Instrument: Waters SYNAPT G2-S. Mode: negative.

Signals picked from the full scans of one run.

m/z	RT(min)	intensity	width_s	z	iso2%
792.371	1.29	7.7e2	6	-	-
277.084	1.32	1.5e3	22	1	-
301.120	1.32	1.4e3	12	-	-
395.177	1.32	1.0e3	11	-	-
299.104	1.32	7.2e2	13	-	-
288.108	1.32	6.9e2	12	-	-
589.281	1.32	5.6e2	5	-	-
271.127	1.33	9.8e2	12	-	-
389.159	1.33	6.2e2	10	-	-
616.241	1.33	5.7e2	12	-	-
257.111	1.33	5.6e2	21	-	-
548.253	1.35	1.4e3	14	1	-
250.046	1.35	1.2e3	22	-	-
605.290	1.35	9.1e2	19	-	-
758.368	1.35	8.4e2	16	-	-
283.138	1.35	8.1e2	4	-	-
463.165	1.35	7.5e2	18	-	-
701.329	1.37	9.0e2	14	1	-
494.199	1.37	8.3e2	20	-	-
190.043	1.37	7.9e2	22	-	-
351.078	1.37	7.9e2	20	-	-
600.275	1.37	7.1e2	17	-	-
578.179	1.37	5.5e2	22	-	-
800.352	1.37	4.5e2	17	-	-
820.334	1.39	8.2e2	19	-	-
726.295	1.39	7.4e2	5	-	-
346.138	1.39	6.8e2	21	-	-
403.123	1.39	5.4e2	16	-	-
911.439	1.39	5.2e2	10	-	-
361.107	1.40	2.5e3	22	1	-
256.117	1.40	2.3e3	11	1	-
752.348	1.40	1.8e3	18	-	-
257.113	1.40	7.7e2	21	-	-
673.278	1.40	6.0e2	15	-	-
335.106	1.40	5.9e2	24	-	-
826.352	1.40	5.7e2	14	1	-
906.427	1.40	5.1e2	17	-	-
477.095	1.40	4.6e2	8	-	-
895.468	1.42	3.6e3	16	1	16
736.376	1.42	2.6e3	19	1	-
